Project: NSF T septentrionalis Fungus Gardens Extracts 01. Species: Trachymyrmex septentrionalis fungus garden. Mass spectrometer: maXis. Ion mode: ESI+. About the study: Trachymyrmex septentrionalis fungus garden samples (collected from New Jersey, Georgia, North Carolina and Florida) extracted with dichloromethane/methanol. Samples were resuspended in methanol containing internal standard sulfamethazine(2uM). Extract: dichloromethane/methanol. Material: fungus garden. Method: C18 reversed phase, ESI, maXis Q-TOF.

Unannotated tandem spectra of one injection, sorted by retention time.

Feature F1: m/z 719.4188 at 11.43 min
MAJOR	719.417, 551.327, 495.262, 607.396
MODERATE	663.444, 683.498, 684.499, 552.325
MINOR	717.473, 454.226, 341.191, 608.396, 481.235, 428.288, 432.154, 444.263, 496.282, 579.347, 609.439, 698.422, 706.524, 717.644, 687.531, 621.568, 424.367, 715.613, 469.412, 686.492, 401.246, 551.450, 404.341, 717.559, 205.118, 343.229, 681.417, 439.202

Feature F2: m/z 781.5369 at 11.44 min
MAJOR	749.507, 750.522, 607.393, 551.328
MODERATE	307.261, 552.323, 751.522, 781.536, 609.413, 299.081, 721.476, 608.386, 495.261, 598.491, 779.535, 663.461, 553.361
MINOR	227.021, 597.498, 664.465, 575.497, 286.007, 727.542, 357.068, 399.285, 612.560, 301.054, 749.444, 699.598, 250.060, 310.280, 356.067, 555.271, 200.152, 779.644, 538.961

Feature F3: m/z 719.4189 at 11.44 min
MAJOR	719.417, 551.318
MODERATE	495.266, 607.380, 683.516, 608.392, 552.330, 685.502, 680.761, 327.219
MINOR	289.223, 607.422, 355.082, 705.509, 634.595, 503.363, 663.599, 603.485, 439.201, 496.263, 273.177, 221.154, 443.383, 715.606, 366.314, 219.140, 257.084, 332.292, 717.497, 642.473, 678.418, 684.485, 615.185, 716.643, 232.216, 700.478

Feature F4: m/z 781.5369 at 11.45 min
MAJOR	749.508, 750.511
MODERATE	751.515, 607.390, 663.453, 551.329, 307.259
MINOR	781.531, 552.331, 241.149, 184.069, 709.485, 357.073, 778.628, 341.193, 752.537, 593.454, 779.469, 625.502, 260.246, 717.490, 209.080, 343.016, 608.383, 719.428, 779.242, 635.487, 777.613, 720.432, 362.035, 270.971, 476.255, 308.259, 356.065, 305.261, 207.198

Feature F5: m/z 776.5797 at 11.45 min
MAJOR	209.082, 534.967, 299.062, 749.510, 607.397, 415.035, 691.508
MODERATE	361.025, 429.086, 283.262, 195.067, 291.179, 328.265, 715.589, 549.022, 233.084, 299.148, 197.092, 495.267, 631.547, 531.293, 551.338, 659.521, 215.136, 243.103, 505.019, 297.093, 457.359, 307.135, 598.494, 655.410, 272.248, 716.611, 184.071, 237.080, 340.979

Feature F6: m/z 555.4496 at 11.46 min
MAJOR	555.448
MODERATE	401.281, 416.292, 261.115, 415.296, 186.089, 552.550, 402.283, 552.449, 175.021, 418.236, 304.023, 355.077, 553.414, 227.024
MINOR	286.020, 297.293, 553.838, 357.065, 465.315, 223.058, 491.293, 553.334

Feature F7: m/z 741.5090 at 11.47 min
MAJOR	741.508
MODERATE	235.100
MINOR	739.629, 685.548, 739.495, 309.132, 339.220, 318.201, 206.152, 684.505, 202.142, 174.064, 609.511, 331.261, 501.273, 389.253, 685.432, 236.097, 682.671, 346.249, 438.270, 185.090, 615.456, 615.485, 356.214, 428.243, 574.543, 550.281, 593.413, 724.006, 737.480, 651.441, 406.356, 265.116, 401.307, 550.342

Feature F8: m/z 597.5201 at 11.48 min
MAJOR	351.300, 352.288, 555.451, 333.289, 594.519, 343.302
MODERATE	369.313, 595.517, 370.308, 237.218, 387.322, 594.586, 334.288, 220.210, 256.266, 306.267, 238.219, 237.243, 254.251, 376.312, 324.265, 338.267, 552.391, 311.298, 332.126, 577.360, 371.336, 534.411, 595.600, 219.213, 284.291, 537.356, 505.293
MINOR	307.263, 310.290, 595.406

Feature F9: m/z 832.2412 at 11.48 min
MAJOR	355.070, 359.027, 299.063, 830.621
MODERATE	356.072, 357.069, 829.621, 415.039, 239.092, 281.051, 285.011, 360.032, 241.093, 429.090, 341.012, 267.001, 286.011, 221.089, 373.076, 374.084
MINOR	300.063, 375.077, 402.000, 416.041, 225.043, 342.027, 418.027, 400.985, 691.496, 503.120, 361.024, 301.058, 302.989, 505.093, 431.089, 282.050

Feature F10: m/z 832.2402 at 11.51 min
MAJOR	355.070, 299.061
MODERATE	239.094, 415.039, 359.027, 225.041, 429.088, 356.073, 357.067, 281.050, 221.083, 285.013, 416.040, 300.061, 830.620, 400.984, 344.977, 829.621, 373.075
MINOR	360.027, 240.098, 418.993, 374.085, 341.022, 417.033, 241.093, 286.012, 295.109, 227.027, 489.052, 342.017, 830.545, 301.059, 361.030, 222.085, 304.020

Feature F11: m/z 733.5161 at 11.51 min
MAJOR	733.513
MINOR	673.534, 582.544, 213.052, 673.569, 575.503, 667.556, 331.259, 173.108, 255.208, 179.108, 374.280, 495.252, 365.247, 276.137, 307.263, 527.365, 666.631, 731.537, 177.167, 495.326, 520.438, 606.494, 675.561, 311.285, 698.489, 300.121, 280.257, 354.280, 459.232, 407.256, 674.553, 534.967, 491.413, 615.484, 716.544

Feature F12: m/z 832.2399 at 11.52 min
MAJOR	355.069, 299.062, 239.093
MODERATE	415.035, 356.072, 359.030, 281.050, 357.065, 225.041, 221.084, 429.091, 373.079, 416.036, 285.009, 341.014, 300.065, 360.031, 829.616, 282.048
MINOR	240.095, 400.982, 830.624, 430.085, 489.047, 418.991, 344.979, 223.084, 295.110, 431.088, 417.033, 751.525, 433.034, 705.504, 490.063, 283.264, 287.004

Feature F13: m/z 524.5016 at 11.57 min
MAJOR	282.280, 268.262
MODERATE	283.282, 284.280, 524.506, 522.602, 354.302, 522.318, 508.411, 254.245, 522.496, 522.456, 522.541, 424.426, 225.227
MINOR	232.119, 269.247, 280.271, 401.206, 297.283, 269.269, 188.893, 300.291, 234.225, 283.163, 282.899

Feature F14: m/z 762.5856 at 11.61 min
MAJOR	762.583
MODERATE	606.467, 650.460, 706.629, 197.082, 424.272, 493.334, 520.321, 316.209, 474.446, 604.452, 184.072, 651.473, 315.160, 400.247, 263.118, 450.263, 527.028, 247.130, 730.658, 191.194, 760.717, 707.665, 595.543, 203.069, 329.166, 517.046, 723.509, 502.386, 576.436, 337.233, 299.268, 699.613, 760.603, 517.377, 604.487

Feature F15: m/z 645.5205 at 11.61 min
MAJOR	643.529, 645.528, 373.280
MODERATE	386.302, 385.306, 523.295, 642.546, 369.289, 624.524, 475.229, 353.307, 625.511, 351.287, 322.259, 221.228, 431.239, 374.287, 239.236, 642.510, 349.274
MINOR	333.286, 643.352, 238.218, 284.030, 360.295, 339.296, 429.338, 458.255, 171.010, 642.634, 414.324, 617.562, 577.483, 582.546, 352.280, 358.313

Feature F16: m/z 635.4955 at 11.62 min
MAJOR	635.494, 521.421
MODERATE	357.271, 367.290, 411.324, 618.472, 633.616, 617.486, 633.508, 375.296, 338.273
MINOR	340.252, 522.419, 385.299, 403.318, 393.317, 369.308, 337.284, 412.316, 603.519, 633.551, 339.300, 189.199, 619.477, 525.308, 620.466, 621.512, 412.339, 385.332, 291.233, 207.181, 321.252, 364.281, 377.315, 350.262, 365.323

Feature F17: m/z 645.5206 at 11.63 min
MAJOR	643.535
MODERATE	373.285, 370.311, 349.285, 642.625, 642.537, 387.284, 367.291, 414.266, 263.237, 388.323, 352.293, 589.460, 406.335, 413.329, 234.222, 350.288, 496.296, 189.048, 238.101, 403.314, 337.229, 372.331, 340.302, 339.296
MINOR	260.242, 369.316, 405.216, 351.286, 423.062, 517.411, 331.272, 407.334, 477.460, 309.288, 393.278

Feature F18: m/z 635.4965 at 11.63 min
MAJOR	635.496, 521.414
MODERATE	385.309, 357.275, 632.612, 403.312, 321.262, 522.418, 618.470, 617.489, 375.284, 219.208, 633.624, 429.331, 411.321, 339.295, 312.248, 340.256, 632.563, 349.284, 633.510, 383.293, 331.278, 367.297, 339.263, 341.254, 633.578, 358.257, 264.260, 632.507, 369.314, 366.264
MINOR	174.075, 237.165, 207.178, 407.311

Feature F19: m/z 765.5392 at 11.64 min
MAJOR	765.541, 763.531
MODERATE	763.594, 762.579, 706.633
MINOR	707.631, 650.458, 494.352, 490.263, 651.482, 659.600, 538.328, 422.443, 649.429, 260.139, 502.357, 359.040, 379.430, 608.497, 251.082, 699.551, 448.336, 718.596, 763.749, 447.333, 651.448, 520.327, 625.093, 306.134, 477.291, 597.534, 606.462, 489.197, 613.329, 230.138, 625.522

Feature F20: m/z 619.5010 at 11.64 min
MAJOR	619.500, 616.583, 617.590, 617.494
MODERATE	391.282, 603.476, 366.281, 283.262, 309.292, 464.204, 507.421, 347.089, 374.268, 311.285, 344.298, 601.515, 334.311, 573.590, 601.486, 254.107, 505.435, 351.288, 587.494, 615.577
MINOR	338.250, 347.307, 261.218, 454.900, 561.560, 585.392, 599.570, 560.504

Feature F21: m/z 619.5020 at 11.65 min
MAJOR	619.500, 617.484
MODERATE	616.584, 617.582, 505.426, 370.221, 351.302, 506.429, 422.986, 374.331, 603.490, 602.509
MINOR	391.293, 616.515, 349.082, 408.345, 340.296, 586.398, 536.967, 617.901, 360.187, 562.422, 458.301, 339.332, 303.228, 377.307, 543.431, 323.287, 435.114, 195.066, 400.388, 415.241

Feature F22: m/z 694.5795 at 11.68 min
MAJOR	657.476, 411.318
MODERATE	658.485, 694.577, 691.545, 413.272, 659.477, 429.336, 265.255, 215.043, 575.515, 397.340, 677.581, 393.321, 296.850, 597.490, 395.301, 692.489, 309.278, 335.311, 579.447, 375.264, 656.499, 579.328, 394.234, 603.478, 511.453, 598.535, 634.442, 237.221, 295.116, 580.445, 577.481, 637.441, 353.314, 691.400

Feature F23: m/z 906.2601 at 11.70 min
MAJOR	429.088, 355.070, 359.027, 225.043, 239.093, 430.088
MODERATE	299.060, 631.248, 625.271, 357.067, 221.084, 356.072, 903.567, 415.039, 431.086, 904.563, 285.009, 300.062, 418.997, 313.110, 360.026, 281.049, 489.052, 341.018, 537.248, 626.269, 400.990, 295.100, 223.083, 373.076, 538.252, 607.253
MINOR	303.036, 565.252, 885.550, 566.249

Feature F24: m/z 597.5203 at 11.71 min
MAJOR	369.307, 351.300, 352.286
MODERATE	387.317, 333.289, 323.269, 597.517, 237.220, 343.291, 334.291, 341.284, 595.597, 594.597, 370.307, 345.309, 594.503, 388.319, 297.288, 324.248, 353.297, 389.325, 344.300, 595.499, 251.245, 371.295, 376.342, 402.281, 209.189
MINOR	305.033, 306.277, 306.295, 309.283, 372.313, 264.270, 244.116, 244.228

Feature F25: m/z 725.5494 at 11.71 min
MAJOR	197.079, 235.096
MODERATE	191.179, 198.084, 467.318, 237.110, 355.195, 241.121, 347.195, 475.432, 321.183, 723.574, 325.183, 368.342, 263.146, 692.628, 725.556, 215.191, 339.215, 722.530, 291.174, 407.376, 207.106, 380.361, 615.434, 307.170, 722.775, 211.107, 417.337, 547.384, 275.123, 445.334, 333.172, 399.244, 707.527, 201.089

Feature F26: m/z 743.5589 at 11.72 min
MAJOR	197.081, 183.064, 221.080, 203.075, 201.166, 299.277, 247.096, 223.093
MODERATE	263.127, 175.150, 185.137, 249.106, 741.559, 347.205, 191.179, 189.168, 247.137, 261.114, 683.558, 203.178, 741.524, 193.084, 177.163, 235.098, 683.477, 245.227, 289.145, 281.189, 315.162, 711.538, 259.163, 259.238, 383.359, 395.242, 229.195, 703.511

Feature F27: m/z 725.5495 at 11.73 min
MAJOR	197.083
MODERATE	725.544, 249.112, 263.122, 309.177, 237.111, 643.462, 460.340, 189.160, 359.218, 303.163, 644.504, 321.183, 229.201, 235.095, 271.240, 355.191, 669.518, 187.148, 238.119, 275.124, 281.156, 323.278, 267.172, 277.162, 299.275, 174.072
MINOR	481.335, 675.518, 211.146, 684.492, 371.228, 406.249, 723.558, 183.062, 272.111

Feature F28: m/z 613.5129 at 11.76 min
MAJOR	385.304, 403.318, 349.285, 368.276
MODERATE	339.298, 613.512, 367.296, 386.305, 357.272, 350.278, 321.289, 331.280, 343.299, 387.305, 369.280, 404.320, 595.503, 340.310, 340.251, 351.289
MINOR	596.508, 611.526, 235.204, 270.249, 610.530, 610.336, 375.291, 311.262, 173.096, 341.253, 388.294, 578.479, 225.243, 191.106, 402.328, 347.313

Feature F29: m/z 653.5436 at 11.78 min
MAJOR	653.547, 651.463, 371.291, 325.282, 354.261, 385.300
MODERATE	351.298, 353.300, 398.341, 650.638, 411.318, 389.373, 321.243, 227.108, 617.535, 651.590, 618.500, 352.298, 380.314, 370.280, 637.537, 417.345, 367.304, 238.231, 293.159, 349.274, 397.358, 233.229, 335.270, 353.272, 363.301, 336.250, 399.330, 389.302, 314.297, 650.510

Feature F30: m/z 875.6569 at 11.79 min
MAJOR	875.655
MODERATE	307.263
MINOR	308.271, 872.551, 310.279, 533.269, 185.090, 309.281, 594.268, 466.127, 809.624, 784.030, 534.256, 468.107, 709.488, 796.810, 234.200, 803.591, 334.285, 845.592, 281.049, 809.448, 820.022, 288.967, 341.200, 551.317, 722.545, 406.024, 311.279, 602.413, 432.284, 791.493, 371.236, 839.622, 871.558, 616.855

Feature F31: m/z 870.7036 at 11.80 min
MAJOR	309.278, 307.263
MODERATE	308.268, 310.281, 591.258
MINOR	593.277, 517.286, 353.303, 335.310, 592.251, 592.283, 244.210, 665.823, 811.481, 395.307, 809.444, 643.628, 634.412, 591.358, 810.560, 736.963, 572.361, 759.351, 440.237, 609.023, 442.371

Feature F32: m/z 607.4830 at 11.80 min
MAJOR	215.048, 271.109
MODERATE	605.589, 604.566, 605.491, 607.490, 272.117, 367.309, 588.468, 287.236, 289.120
MINOR	604.518, 351.315, 357.323, 604.616, 201.164, 604.409, 319.292, 369.308, 555.609, 300.290, 265.272, 511.376, 359.314, 377.274, 355.072, 587.499, 591.456, 563.350, 605.273, 533.326, 439.264

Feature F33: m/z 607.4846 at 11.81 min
MAJOR	215.048, 271.111
MODERATE	605.566, 604.571, 290.124, 605.381, 289.111, 333.294, 495.356, 229.065, 605.497, 588.464, 216.048, 283.272, 272.111, 555.481, 561.340
MINOR	354.373, 504.410, 280.278, 187.016, 352.207, 218.061, 603.566, 201.049, 229.171, 247.210, 369.300, 604.494, 311.215, 589.524, 377.269, 397.225, 440.149, 549.420, 499.297

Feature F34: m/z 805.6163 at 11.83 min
MAJOR	805.619, 683.419, 709.433, 787.475
MODERATE	557.280, 788.492, 583.299, 684.419, 283.267, 711.441, 361.216, 354.091, 803.545, 584.297, 579.354, 308.267, 535.460, 338.252, 803.711, 685.417, 741.635, 455.284, 768.477, 545.165, 605.384, 558.318, 389.248
MINOR	385.294, 669.560, 657.483, 683.660, 424.264, 747.494, 801.656, 685.495, 690.469

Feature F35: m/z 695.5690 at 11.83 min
MAJOR	695.564, 657.480
MODERATE	658.477, 394.290, 400.304, 411.323, 393.312, 412.325, 553.349, 375.303, 365.318, 376.280, 395.328, 692.542, 557.454, 429.324, 659.484, 693.567, 430.345, 341.029, 600.498, 576.498, 191.179, 389.276, 641.483, 382.305, 436.397, 692.160, 176.053, 233.186, 408.298
MINOR	249.248, 355.060, 201.171, 299.065, 692.415

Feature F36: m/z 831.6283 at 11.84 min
MAJOR	831.622
MODERATE	285.095, 267.086
MINOR	309.276, 265.067, 513.418, 307.258, 829.554, 249.075, 828.156, 175.073, 260.100, 705.499, 751.536, 368.139, 695.558, 829.707, 282.046, 308.257, 416.028, 732.545, 430.094, 766.539, 730.491, 816.700, 829.650, 692.489, 772.546, 310.306, 355.073, 327.072, 530.310, 563.341, 742.465, 448.348, 324.193

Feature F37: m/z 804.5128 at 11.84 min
MAJOR	787.487, 683.420, 788.486, 684.423, 557.279, 709.436
MODERATE	308.266, 685.433, 802.692, 711.440, 789.481, 284.265, 330.152, 283.249, 558.284, 663.541, 545.407, 683.493, 802.219, 661.503, 429.306, 741.588, 448.230, 799.584, 534.338, 579.344, 801.510, 738.495, 800.823, 246.228, 346.977, 213.168, 559.271, 795.556, 369.220, 508.301

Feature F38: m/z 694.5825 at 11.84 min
MAJOR	691.549, 657.472, 411.319, 395.321, 375.299, 429.327, 658.483, 692.611
MODERATE	597.489, 394.302, 575.491, 352.249, 549.403, 635.513, 317.169, 376.303, 399.327, 579.352, 368.300, 412.344, 498.446, 263.237, 692.416, 691.640, 439.182, 629.467, 577.469, 691.335, 431.340, 692.538, 530.349, 445.282, 377.299, 365.331, 379.175, 437.203

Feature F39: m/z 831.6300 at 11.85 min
MAJOR	831.631
MODERATE	310.282, 285.096
MINOR	267.082, 309.275, 308.259, 193.086, 383.327, 175.077, 432.299, 460.704, 399.248, 221.083, 286.103, 355.084, 645.515, 283.041, 311.280, 520.452, 203.070, 234.088, 455.261, 808.996, 565.350, 705.509, 713.560, 268.083, 352.115, 691.482, 203.175, 617.233, 662.503, 721.506, 660.448, 307.262, 391.283

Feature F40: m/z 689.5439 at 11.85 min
MAJOR	689.550, 361.023, 575.462, 359.026, 357.070
MODERATE	360.031, 686.431, 687.536, 672.511, 431.092, 301.057, 657.470, 341.020, 342.015, 343.015, 687.445, 671.528, 285.009, 358.076, 344.001, 356.077, 269.008, 239.093, 574.458, 362.030, 687.655, 432.078, 402.974, 225.044, 241.090, 673.525, 221.086, 686.805, 299.067, 303.020, 311.328
